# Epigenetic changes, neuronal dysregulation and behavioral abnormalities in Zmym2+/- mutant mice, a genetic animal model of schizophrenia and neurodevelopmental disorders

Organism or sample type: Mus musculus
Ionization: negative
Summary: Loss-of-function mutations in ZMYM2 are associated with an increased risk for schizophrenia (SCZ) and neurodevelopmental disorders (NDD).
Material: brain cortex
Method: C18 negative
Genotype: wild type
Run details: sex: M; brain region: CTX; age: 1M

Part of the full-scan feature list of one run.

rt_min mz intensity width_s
0.87 731.101 5.9e5 2
0.87 260.088 5.3e5 2
0.87 119.035 5.1e5 3
0.87 304.060 5.0e5 3
0.87 203.067 4.6e5 2
0.87 829.079 4.5e5 2
0.87 229.046 4.3e5 2
0.87 414.041 3.8e5 1
0.87 318.094 3.5e5 2
0.87 302.027 3.4e5 1
0.87 445.085 8.2e5 2
0.87 781.142 4.5e5 2
0.87 233.077 4.3e5 2
0.88 261.072 9.3e5 3
0.88 236.023 5.6e5 2
0.88 208.983 4.7e5 2
0.88 288.940 3.6e5 2
0.88 188.056 1.2e6 4
0.88 566.050 1.1e6 7
0.88 293.990 7.2e5 1
0.88 711.114 7.2e5 2
0.88 354.061 6.7e5 5
0.88 302.099 5.7e5 3
0.88 217.082 5.4e5 2
0.88 231.894 5.2e5 4
0.88 378.971 4.9e5 4
0.88 516.052 3.8e5 2
0.88 234.914 3.4e5 2
0.88 406.065 2.4e6 1
0.88 473.080 1.9e6 3
0.88 444.032 1.7e6 2
0.88 293.999 1.3e6 2
0.88 326.979 1.3e6 4
0.88 290.088 8.3e5 3
0.88 391.976 5.3e5 1
0.88 483.145 4.3e5 1
0.88 576.073 4.0e5 2
0.89 401.049 1.4e6 2
0.89 533.101 9.8e5 2
0.89 145.014 2.0e6 4
0.89 196.894 1.6e6 2
0.89 239.034 7.8e5 3
0.89 646.955 6.7e5 4
0.89 666.104 4.7e5 1
0.89 163.986 3.6e5 3
0.90 563.112 3.0e6 2
0.90 344.038 2.7e6 3
0.90 424.965 2.7e6 2
0.90 560.139 2.1e6 2
0.90 538.116 2.1e6 2
0.90 443.810 1.7e6 3
0.90 393.043 1.6e6 2
0.90 163.024 1.6e6 3
0.90 504.051 1.4e6 2
0.90 112.040 1.3e6 3
0.90 258.038 1.3e6 2
0.90 541.787 1.1e6 2
0.90 525.018 9.8e5 3
0.90 593.087 8.9e5 2
0.90 388.064 8.4e5 2
0.90 599.017 8.3e5 2
0.90 688.876 7.2e5 3
0.90 170.046 6.7e5 2
0.90 320.977 6.7e5 4
0.90 72.993 6.3e5 2
0.90 286.980 4.5e5 1
0.90 574.934 2.9e6 3
0.90 552.951 2.8e6 2
0.90 579.072 2.5e6 2
0.90 607.075 2.4e6 7
0.90 226.012 2.2e6 2
0.90 362.050 2.0e6 2
0.90 445.016 1.9e6 3
0.90 617.027 1.9e6 2
0.90 368.998 1.8e6 7
0.90 609.869 1.6e6 2
0.90 536.067 1.5e6 2
0.90 298.023 1.4e6 2
0.90 639.009 1.3e6 3
0.90 650.928 1.3e6 2
0.90 336.015 1.2e6 2
0.90 541.033 1.2e6 2
0.90 526.996 1.2e6 2
0.90 801.817 1.1e6 2
0.90 230.991 1.0e6 2
0.90 261.037 9.8e5 2
0.90 548.978 9.6e5 4
0.90 672.910 9.4e5 3
0.90 294.927 9.1e5 2
0.90 505.071 8.7e5 2
0.90 522.942 8.6e5 2
0.90 268.983 8.4e5 2
0.90 586.852 7.9e5 2
0.90 715.004 7.9e5 1
0.90 639.764 7.0e5 2
0.90 511.023 5.4e5 3
0.90 320.062 5.2e5 3
0.90 341.003 5.1e5 2
0.90 703.838 4.5e5 3
0.91 243.027 2.5e6 2
